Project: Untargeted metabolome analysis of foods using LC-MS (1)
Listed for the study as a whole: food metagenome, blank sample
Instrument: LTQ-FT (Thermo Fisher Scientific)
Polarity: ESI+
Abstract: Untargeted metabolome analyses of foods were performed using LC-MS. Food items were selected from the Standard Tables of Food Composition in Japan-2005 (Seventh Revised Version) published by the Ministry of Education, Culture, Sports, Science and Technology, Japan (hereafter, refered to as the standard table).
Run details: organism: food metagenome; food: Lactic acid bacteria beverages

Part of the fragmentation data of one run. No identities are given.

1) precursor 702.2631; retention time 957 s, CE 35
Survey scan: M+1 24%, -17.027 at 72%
(531.280, 50)|(540.133, 82)|(541.569, 25)|(597.381, 85)|(658.563, 100)|(666.988, 54)|(684.988, 28)|(686.427, 75)

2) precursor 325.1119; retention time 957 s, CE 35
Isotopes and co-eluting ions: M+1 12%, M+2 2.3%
(145.014, 2)|(163.096, 3)|(212.117, 3)|(213.181, 4)|(248.142, 2)|(267.023, 4)|(269.192, 100)|(272.001, 5)|(280.215, 3)|(284.211, 4)|(290.057, 14)|(298.195, 5)|(308.043, 13)|(309.209, 7)

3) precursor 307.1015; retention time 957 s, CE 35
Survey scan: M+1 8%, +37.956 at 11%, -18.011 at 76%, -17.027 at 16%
(126.901, 6)|(162.966, 8)|(199.039, 5)|(210.885, 5)|(217.104, 6)|(228.982, 9)|(241.075, 5)|(243.005, 8)|(247.095, 10)|(253.066, 5)|(261.100, 16)|(271.103, 29)|(279.040, 10)|(289.047, 100)

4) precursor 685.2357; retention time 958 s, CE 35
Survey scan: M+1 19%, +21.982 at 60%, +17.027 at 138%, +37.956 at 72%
(442.117, 100)|(468.443, 77)|(667.485, 37)

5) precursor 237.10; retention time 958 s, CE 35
(110.987, 3)|(147.018, 3)|(162.979, 4)|(168.903, 3)|(173.018, 5)|(177.083, 12)|(181.056, 3)|(191.010, 34)|(193.046, 13)|(195.049, 15)|(200.866, 15)|(207.054, 5)|(209.123, 17)|(219.048, 100)

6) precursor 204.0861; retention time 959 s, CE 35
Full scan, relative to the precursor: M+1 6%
(83.878, 5)|(95.953, 12)|(113.998, 69)|(125.960, 39)|(126.996, 8)|(137.985, 25)|(143.929, 66)|(144.956, 17)|(149.929, 9)|(156.034, 23)|(162.055, 5)|(168.005, 100)|(186.015, 56)|(187.079, 10)

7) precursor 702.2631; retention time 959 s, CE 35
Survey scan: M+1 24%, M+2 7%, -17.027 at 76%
(253.212, 19)|(407.087, 35)|(522.102, 22)|(594.013, 38)|(604.351, 12)|(685.387, 25)|(686.666, 100)

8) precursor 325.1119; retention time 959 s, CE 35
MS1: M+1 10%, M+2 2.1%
(162.896, 11)|(212.120, 4)|(213.165, 4)|(236.230, 8)|(242.108, 5)|(244.112, 6)|(268.204, 33)|(269.217, 100)|(270.204, 28)|(272.078, 19)|(289.891, 68)|(298.334, 6)|(308.087, 54)|(309.344, 5)

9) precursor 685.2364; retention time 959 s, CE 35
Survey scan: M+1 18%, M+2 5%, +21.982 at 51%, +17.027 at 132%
(325.812, 18)|(343.222, 17)|(402.724, 24)|(439.788, 13)|(442.124, 27)|(450.415, 21)|(468.971, 28)|(487.998, 13)|(505.142, 14)|(514.185, 54)|(523.430, 19)|(585.869, 100)|(604.638, 44)|(667.026, 11)

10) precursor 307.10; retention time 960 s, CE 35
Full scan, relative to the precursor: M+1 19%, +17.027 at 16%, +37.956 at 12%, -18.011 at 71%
(162.878, 8)|(222.940, 5)|(225.223, 7)|(229.102, 10)|(233.198, 4)|(241.065, 12)|(242.970, 7)|(246.856, 5)|(260.990, 14)|(265.250, 6)|(271.141, 24)|(277.167, 5)|(278.882, 7)|(289.052, 100)

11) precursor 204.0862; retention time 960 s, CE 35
(83.902, 5)|(95.950, 15)|(114.009, 55)|(125.995, 42)|(126.905, 7)|(137.994, 27)|(143.979, 54)|(145.029, 13)|(149.947, 8)|(155.960, 22)|(162.090, 5)|(167.914, 100)|(186.004, 56)|(187.035, 7)

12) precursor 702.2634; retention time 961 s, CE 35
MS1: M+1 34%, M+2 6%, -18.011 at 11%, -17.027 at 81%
(377.286, 14)|(501.712, 83)|(504.456, 24)|(540.336, 9)|(633.353, 68)|(667.136, 17)|(682.285, 36)|(684.368, 42)|(685.501, 100)

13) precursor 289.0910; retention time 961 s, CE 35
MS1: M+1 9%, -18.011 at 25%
(126.986, 11)|(144.988, 11)|(199.080, 8)|(201.022, 6)|(208.098, 6)|(217.185, 5)|(223.077, 7)|(229.086, 6)|(243.160, 12)|(247.089, 6)|(253.000, 25)|(261.053, 7)|(271.046, 100)|(280.045, 29)

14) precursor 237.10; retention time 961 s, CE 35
(148.893, 5)|(163.055, 7)|(165.020, 6)|(166.991, 4)|(175.106, 7)|(177.080, 15)|(190.967, 31)|(192.985, 11)|(194.238, 6)|(195.112, 14)|(200.970, 6)|(207.073, 5)|(209.093, 11)|(219.028, 100)

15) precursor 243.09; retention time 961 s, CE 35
(126.990, 2)|(153.035, 3)|(165.010, 5)|(175.013, 3)|(177.026, 3)|(179.045, 11)|(183.005, 6)|(195.062, 9)|(197.088, 11)|(201.172, 2)|(207.019, 23)|(212.997, 2)|(215.047, 10)|(224.977, 100)

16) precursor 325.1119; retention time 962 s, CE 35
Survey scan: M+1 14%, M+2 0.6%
(127.039, 6)|(144.961, 9)|(162.876, 17)|(216.937, 4)|(229.042, 8)|(240.985, 8)|(247.062, 6)|(252.906, 7)|(258.965, 17)|(268.232, 16)|(269.240, 8)|(270.988, 24)|(289.046, 100)|(306.990, 34)

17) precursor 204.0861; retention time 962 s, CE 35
(83.937, 5)|(95.969, 15)|(113.908, 68)|(125.966, 43)|(126.991, 9)|(137.997, 25)|(143.903, 62)|(144.919, 16)|(149.961, 9)|(155.936, 23)|(162.109, 4)|(167.927, 100)|(185.975, 56)|(187.004, 8)

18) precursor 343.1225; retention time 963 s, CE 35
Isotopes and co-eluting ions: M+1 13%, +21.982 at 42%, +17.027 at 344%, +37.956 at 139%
(162.942, 4)|(190.922, 4)|(253.058, 6)|(271.187, 3)|(279.032, 4)|(283.026, 4)|(289.203, 3)|(297.217, 13)|(299.207, 3)|(301.287, 3)|(307.098, 6)|(315.197, 13)|(325.142, 100)|(325.973, 2)

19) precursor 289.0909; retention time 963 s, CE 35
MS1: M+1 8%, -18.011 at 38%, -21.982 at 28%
(126.927, 15)|(144.903, 10)|(169.024, 5)|(199.079, 6)|(208.035, 11)|(210.964, 8)|(222.936, 7)|(228.977, 9)|(241.055, 8)|(243.025, 22)|(253.037, 28)|(261.157, 6)|(271.022, 100)|(280.047, 55)

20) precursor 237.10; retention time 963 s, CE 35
(136.940, 3)|(148.994, 4)|(162.901, 6)|(173.030, 6)|(175.200, 4)|(176.977, 13)|(191.012, 24)|(193.125, 6)|(194.144, 4)|(195.014, 9)|(201.016, 14)|(206.997, 8)|(209.029, 14)|(219.090, 100)

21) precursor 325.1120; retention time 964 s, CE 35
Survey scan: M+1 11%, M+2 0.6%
(126.975, 6)|(144.866, 12)|(162.943, 17)|(216.858, 5)|(229.030, 6)|(240.924, 10)|(247.007, 6)|(253.097, 7)|(258.890, 20)|(268.144, 27)|(269.222, 12)|(271.042, 30)|(288.835, 100)|(306.967, 35)

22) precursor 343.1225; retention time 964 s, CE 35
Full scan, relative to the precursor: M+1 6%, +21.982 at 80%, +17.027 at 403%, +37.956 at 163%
(162.836, 6)|(181.046, 2)|(198.816, 4)|(217.131, 4)|(252.745, 6)|(271.129, 3)|(288.986, 3)|(296.149, 4)|(297.094, 6)|(300.340, 3)|(301.224, 2)|(307.110, 9)|(324.970, 100)|(326.069, 2)

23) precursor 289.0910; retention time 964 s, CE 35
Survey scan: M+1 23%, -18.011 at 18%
(126.976, 15)|(144.926, 14)|(162.956, 6)|(199.041, 9)|(200.047, 6)|(208.069, 14)|(211.047, 10)|(229.041, 7)|(240.967, 9)|(243.079, 17)|(252.970, 29)|(260.891, 8)|(271.101, 100)|(280.020, 42)

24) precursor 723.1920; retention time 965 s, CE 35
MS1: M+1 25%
(293.187, 16)|(381.110, 70)|(441.147, 24)|(500.767, 31)|(510.923, 30)|(546.932, 31)|(552.203, 64)|(604.551, 37)|(668.351, 15)|(687.115, 21)|(699.020, 100)|(704.029, 22)|(704.641, 26)|(705.639, 36)

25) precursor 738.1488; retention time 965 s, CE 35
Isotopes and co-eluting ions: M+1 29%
(294.857, 5)|(379.065, 16)|(396.153, 50)|(456.106, 57)|(486.026, 29)|(516.526, 24)|(558.140, 18)|(575.737, 36)|(592.129, 4)|(647.903, 24)|(701.595, 11)|(720.029, 100)

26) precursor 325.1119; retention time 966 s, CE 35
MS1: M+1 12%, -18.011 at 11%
(126.961, 9)|(144.892, 9)|(162.885, 18)|(229.052, 9)|(240.954, 10)|(247.013, 5)|(253.014, 10)|(258.865, 19)|(268.181, 44)|(269.149, 13)|(271.012, 26)|(288.360, 20)|(288.967, 100)|(306.968, 33)

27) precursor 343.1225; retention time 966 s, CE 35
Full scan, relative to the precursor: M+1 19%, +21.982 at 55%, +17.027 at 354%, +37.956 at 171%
(162.928, 5)|(198.944, 3)|(247.023, 3)|(253.123, 5)|(258.988, 3)|(279.179, 3)|(283.100, 4)|(289.207, 5)|(301.033, 5)|(306.749, 12)|(313.243, 5)|(315.064, 5)|(325.025, 100)|(326.034, 3)

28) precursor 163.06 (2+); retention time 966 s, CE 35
(84.938, 4)|(96.932, 5)|(102.820, 7)|(114.841, 11)|(116.922, 92)|(126.818, 14)|(134.901, 40)|(144.884, 100)

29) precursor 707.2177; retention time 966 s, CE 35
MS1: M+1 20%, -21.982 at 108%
(365.152, 100)|(534.425, 3)|(535.583, 9)

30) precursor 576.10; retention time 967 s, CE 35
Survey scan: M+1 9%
(189.002, 7)|(294.197, 11)|(306.013, 16)|(324.146, 11)|(359.835, 8)|(396.039, 81)|(405.439, 14)|(413.162, 10)|(414.083, 60)|(455.977, 95)|(486.058, 100)|(514.412, 12)|(516.136, 7)|(557.969, 69)

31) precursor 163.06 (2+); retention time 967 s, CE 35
(84.912, 5)|(96.954, 5)|(102.778, 6)|(114.941, 14)|(116.905, 92)|(126.933, 15)|(134.288, 2)|(134.939, 38)|(144.853, 100)

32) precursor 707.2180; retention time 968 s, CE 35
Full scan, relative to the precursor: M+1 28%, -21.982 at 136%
(347.193, 3)|(365.160, 100)|(526.994, 3)|(534.139, 4)|(534.977, 3)|(535.804, 2)|(688.493, 2)

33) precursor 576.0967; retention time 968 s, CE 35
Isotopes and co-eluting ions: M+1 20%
(294.139, 13)|(324.006, 11)|(395.352, 15)|(396.135, 61)|(405.052, 5)|(414.012, 32)|(429.155, 7)|(456.203, 39)|(483.373, 4)|(486.143, 100)|(539.561, 8)|(540.476, 6)|(557.290, 12)|(557.963, 60)

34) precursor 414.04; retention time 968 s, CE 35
(294.024, 26)|(305.926, 3)|(324.023, 100)|(354.024, 6)|(365.453, 3)|(366.087, 5)|(377.429, 4)|(378.116, 6)|(384.219, 3)|(395.302, 15)|(396.009, 29)

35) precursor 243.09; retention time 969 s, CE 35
(126.895, 2)|(135.053, 3)|(152.951, 3)|(165.017, 5)|(175.052, 3)|(179.021, 5)|(183.058, 7)|(195.001, 9)|(197.015, 10)|(207.089, 24)|(213.056, 3)|(215.040, 5)|(225.071, 100)

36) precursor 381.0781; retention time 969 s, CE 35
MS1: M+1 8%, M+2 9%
(200.995, 62)|(209.018, 10)|(219.021, 59)|(234.996, 9)|(237.013, 10)|(245.237, 10)|(266.713, 13)|(289.705, 79)|(290.853, 100)|(299.243, 17)|(320.771, 26)|(335.243, 23)|(345.129, 13)|(363.284, 87)

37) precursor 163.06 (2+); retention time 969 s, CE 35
(84.982, 4)|(96.959, 6)|(99.002, 3)|(102.901, 7)|(114.924, 14)|(116.947, 98)|(126.909, 15)|(134.880, 46)|(144.858, 100)

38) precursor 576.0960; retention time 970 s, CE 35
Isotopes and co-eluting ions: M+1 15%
(276.124, 7)|(294.060, 9)|(378.154, 6)|(395.866, 87)|(398.069, 5)|(413.378, 43)|(414.116, 17)|(437.994, 9)|(456.130, 43)|(486.147, 100)|(516.325, 4)|(545.948, 9)|(557.491, 22)|(558.097, 48)

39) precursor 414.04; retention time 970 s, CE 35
(252.246, 3)|(294.088, 25)|(302.281, 3)|(323.980, 100)|(354.080, 10)|(365.965, 3)|(378.206, 4)|(395.390, 16)|(396.113, 45)

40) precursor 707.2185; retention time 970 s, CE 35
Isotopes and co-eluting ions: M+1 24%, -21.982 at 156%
(365.215, 100)|(509.470, 2)|(521.235, 4)|(527.173, 2)|(535.552, 11)|(536.279, 5)|(545.289, 3)|(590.182, 2)|(625.667, 2)|(635.648, 3)

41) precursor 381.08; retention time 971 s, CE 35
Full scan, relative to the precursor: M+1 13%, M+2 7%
(200.980, 37)|(219.059, 43)|(234.166, 9)|(257.061, 6)|(289.849, 50)|(290.961, 100)|(300.189, 17)|(335.093, 6)|(345.226, 18)|(351.002, 7)|(353.416, 10)|(362.151, 28)|(363.164, 53)|(364.024, 6)

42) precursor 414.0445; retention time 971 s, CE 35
(251.815, 3)|(294.013, 27)|(301.368, 2)|(305.823, 2)|(324.011, 100)|(354.072, 11)|(360.023, 3)|(365.097, 4)|(366.000, 4)|(378.007, 6)|(395.368, 13)|(396.108, 37)

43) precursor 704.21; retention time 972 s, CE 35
(362.166, 16)|(533.143, 100)

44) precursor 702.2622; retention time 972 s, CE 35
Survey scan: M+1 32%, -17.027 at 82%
(402.935, 10)|(407.817, 12)|(450.918, 11)|(499.301, 73)|(532.130, 100)|(559.570, 42)|(571.601, 30)|(601.186, 50)|(604.723, 42)|(657.386, 46)|(686.175, 27)

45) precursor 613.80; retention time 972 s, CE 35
(353.222, 7)|(366.454, 7)|(386.034, 6)|(399.173, 3)|(433.157, 32)|(434.314, 4)|(443.208, 100)|(444.038, 2)|(451.261, 2)|(518.220, 5)|(523.219, 26)|(566.960, 4)|(577.053, 3)|(594.909, 7)

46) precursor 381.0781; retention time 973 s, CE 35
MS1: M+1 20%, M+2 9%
(145.144, 8)|(200.926, 43)|(219.114, 22)|(253.197, 13)|(290.124, 71)|(290.851, 100)|(312.155, 11)|(320.206, 8)|(321.088, 9)|(335.111, 21)|(344.946, 18)|(362.327, 24)|(363.034, 38)|(371.695, 11)

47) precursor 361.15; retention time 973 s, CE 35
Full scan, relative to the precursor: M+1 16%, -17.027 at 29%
(162.971, 3)|(253.093, 3)|(271.151, 4)|(280.039, 3)|(289.699, 11)|(295.110, 3)|(307.857, 12)|(315.229, 7)|(319.114, 4)|(325.051, 21)|(325.989, 100)|(333.030, 6)|(343.080, 62)|(343.930, 81)

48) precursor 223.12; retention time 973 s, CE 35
(96.994, 4)|(130.875, 3)|(145.046, 3)|(149.072, 6)|(158.952, 8)|(163.019, 11)|(168.976, 4)|(176.982, 43)|(181.122, 8)|(186.898, 31)|(192.993, 5)|(194.957, 7)|(204.978, 100)|(207.108, 4)

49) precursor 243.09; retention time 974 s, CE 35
(127.021, 2)|(135.020, 3)|(161.118, 2)|(165.000, 6)|(177.072, 3)|(179.074, 6)|(183.067, 3)|(188.946, 4)|(195.022, 6)|(197.170, 11)|(207.111, 23)|(213.104, 2)|(215.112, 8)|(225.033, 100)

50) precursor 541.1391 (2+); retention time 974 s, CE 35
(280.100, 7)|(289.018, 21)|(324.524, 5)|(325.146, 4)|(342.824, 5)|(360.970, 4)|(370.062, 87)|(397.140, 5)|(516.921, 3)|(559.208, 4)|(577.022, 10)|(679.011, 3)|(737.190, 4)|(739.068, 100)

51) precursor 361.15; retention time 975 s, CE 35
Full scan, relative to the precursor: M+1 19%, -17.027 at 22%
(269.067, 5)|(270.891, 11)|(280.273, 15)|(283.292, 6)|(289.280, 6)|(301.101, 5)|(307.342, 6)|(317.097, 4)|(325.342, 28)|(326.054, 51)|(331.122, 7)|(333.277, 13)|(343.068, 100)|(343.988, 21)

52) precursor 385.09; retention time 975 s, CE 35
(184.899, 2)|(258.971, 8)|(265.046, 5)|(276.973, 20)|(295.009, 55)|(306.786, 6)|(319.002, 2)|(325.071, 53)|(330.904, 3)|(337.074, 4)|(348.989, 28)|(367.073, 100)

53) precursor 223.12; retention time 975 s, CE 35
(97.002, 6)|(139.079, 3)|(140.934, 3)|(149.045, 3)|(159.015, 6)|(162.995, 11)|(169.031, 8)|(177.009, 50)|(181.059, 2)|(186.976, 32)|(193.091, 3)|(195.038, 10)|(204.913, 100)|(205.825, 3)

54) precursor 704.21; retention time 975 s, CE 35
(362.247, 21)|(533.102, 100)|(666.890, 2)|(686.536, 6)

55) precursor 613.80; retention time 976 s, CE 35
(397.970, 5)|(413.872, 8)|(433.260, 50)|(442.215, 41)|(443.271, 100)|(451.197, 10)|(505.685, 66)|(520.568, 8)|(523.275, 40)|(532.085, 6)|(566.082, 7)|(577.229, 7)|(594.934, 16)|(596.062, 31)

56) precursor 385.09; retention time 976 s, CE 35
(223.031, 5)|(258.976, 7)|(264.944, 6)|(276.915, 33)|(281.235, 3)|(294.976, 65)|(301.085, 2)|(306.950, 11)|(318.906, 3)|(325.003, 57)|(331.055, 2)|(337.087, 7)|(349.102, 32)|(366.999, 100)

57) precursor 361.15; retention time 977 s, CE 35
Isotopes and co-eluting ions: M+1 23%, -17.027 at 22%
(180.920, 4)|(199.033, 8)|(271.127, 5)|(278.016, 4)|(297.204, 5)|(306.830, 5)|(307.877, 9)|(314.810, 8)|(325.048, 34)|(325.996, 100)|(342.267, 10)|(343.163, 57)|(343.935, 64)|(352.027, 8)

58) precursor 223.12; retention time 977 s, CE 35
(96.972, 6)|(126.908, 3)|(139.051, 2)|(148.932, 4)|(158.952, 5)|(162.930, 9)|(168.959, 8)|(177.007, 49)|(181.088, 4)|(186.920, 29)|(193.043, 4)|(195.114, 5)|(205.033, 100)|(207.091, 2)

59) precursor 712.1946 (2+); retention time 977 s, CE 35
(305.737, 4)|(321.133, 3)|(342.736, 2)|(370.195, 20)|(514.897, 2)|(540.647, 45)|(541.251, 100)|(576.881, 2)|(619.100, 2)|(679.062, 6)|(694.149, 3)|(738.153, 9)|(739.177, 45)

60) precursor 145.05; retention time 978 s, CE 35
(85.003, 2)|(98.980, 15)|(126.889, 100)
